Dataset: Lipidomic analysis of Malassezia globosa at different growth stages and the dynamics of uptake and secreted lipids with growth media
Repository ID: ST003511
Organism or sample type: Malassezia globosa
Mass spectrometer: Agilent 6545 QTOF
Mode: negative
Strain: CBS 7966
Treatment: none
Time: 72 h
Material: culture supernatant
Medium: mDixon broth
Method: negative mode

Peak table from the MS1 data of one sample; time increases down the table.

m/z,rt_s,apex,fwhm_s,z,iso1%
294.184,1146,9.1e2,6,-,-
607.460,1147,9.9e2,18,-,-
134.894,1148,1.4e3,8,-,-
142.925,1148,1.0e3,8,-,-
680.623,1149,9.7e2,6,-,-
206.014,1149,1.4e3,2,-,-
176.020,1152,9.3e2,5,-,-
1311.128,1152,1.3e3,5,-,-
460.315,1152,2.3e3,42,-,-
193.012,1152,1.2e3,3,-,-
191.016,1153,1.7e3,7,-,-
161.004,1153,1.0e3,7,-,-
1310.127,1153,1.3e3,7,-,-
174.007,1153,1.8e3,15,-,-
134.865,1153,1.3e3,3,-,-
240.061,1154,1.1e3,3,-,-
490.317,1154,1.0e3,17,-,-
173.007,1154,1.0e3,5,-,-
223.029,1155,2.2e3,9,-,-
113.003,1155,1.5e3,14,-,-
204.018,1155,2.2e3,28,-,-
1538.356,1155,1.5e3,5,1,74
313.079,1156,1.8e3,5,-,-
219.028,1157,1.4e3,8,-,-
257.937,1157,1.0e3,15,-,-
461.330,1157,1.2e3,14,-,-
530.321,1157,1.9e3,43,-,-
146.012,1157,1.6e3,2,-,-
104.997,1158,1.9e3,12,-,-
161.005,1158,1.1e3,4,-,-
172.831,1158,9.6e2,3,-,-
501.309,1159,9.5e2,5,-,-
160.009,1159,9.4e2,9,-,-
182.988,1159,9.3e2,4,-,-
415.322,1160,1.8e3,11,-,-
206.014,1161,1.7e3,6,-,-
475.308,1161,9.3e2,6,-,-
158.976,1162,1.0e3,2,-,-
416.326,1164,1.4e3,4,-,-
501.322,1164,1.0e3,11,-,-
202.019,1165,2.0e3,30,-,-
1159.169,1165,1.8e3,5,1,70
559.328,1165,1.3e3,38,-,-
175.873,1165,1.2e3,6,-,-
123.902,1165,9.8e2,2,-,-
201.022,1165,1.1e3,3,-,-
1157.168,1166,1.6e3,6,1,88
381.232,1166,1.2e3,3,-,-
139.007,1167,1.7e3,3,-,-
429.304,1168,1.5e3,32,-,-
501.307,1168,9.1e2,9,-,-
146.012,1168,1.4e3,6,-,-
532.320,1169,1.1e3,27,-,-
148.008,1169,1.0e3,7,-,-
249.021,1169,1.3e3,5,-,-
461.332,1169,1.2e3,3,1,44
189.023,1169,1.1e3,8,-,-
168.836,1169,9.7e2,19,-,-
558.332,1169,1.4e3,27,-,-
220.027,1169,9.5e2,7,-,-
712.581,1170,9.1e2,8,-,-
128.002,1170,1.3e3,5,-,-
129.000,1170,1.1e3,16,-,-
218.052,1170,9.1e2,6,-,-
782.567,1171,2.3e3,6,-,-
517.322,1171,1.6e3,31,-,-
118.996,1171,1.3e3,9,-,-
418.326,1171,1.2e3,11,-,-
313.078,1171,1.2e3,5,-,-
186.956,1171,1.1e3,10,-,-
824.632,1172,9.8e2,18,-,-
811.577,1172,9.6e2,6,-,-
223.028,1172,1.8e3,2,-,-
458.318,1172,1.3e3,4,-,-
335.013,1173,9.6e2,25,-,-
247.061,1173,1.1e3,6,-,-
529.322,1174,1.1e3,5,-,-
128.998,1174,1.1e3,5,-,-
490.321,1174,1.2e3,12,-,-
105.017,1175,1.3e3,4,-,-
532.318,1175,1.3e3,7,-,-
462.314,1175,1.4e3,20,-,-
154.984,1175,1.1e3,3,-,-
730.623,1176,1.2e3,3,1,42
501.308,1176,1.3e3,3,-,-
501.324,1176,9.3e2,15,-,-
557.370,1176,1.4e3,11,-,-
1449.339,1177,1.2e3,6,1,137
235.023,1178,9.6e2,12,-,-
192.015,1178,1.0e3,1,-,-
503.322,1178,9.9e2,3,-,-
474.314,1178,9.4e2,13,-,-
193.011,1178,9.2e2,5,-,-
202.998,1179,1.2e3,2,-,-
416.326,1180,1.4e3,8,-,-
163.003,1181,1.3e3,4,-,-
297.047,1181,9.4e2,5,-,-
1422.292,1183,1.8e3,5,-,-
115.002,1183,9.8e2,2,-,-
186.007,1184,1.9e3,5,-,-
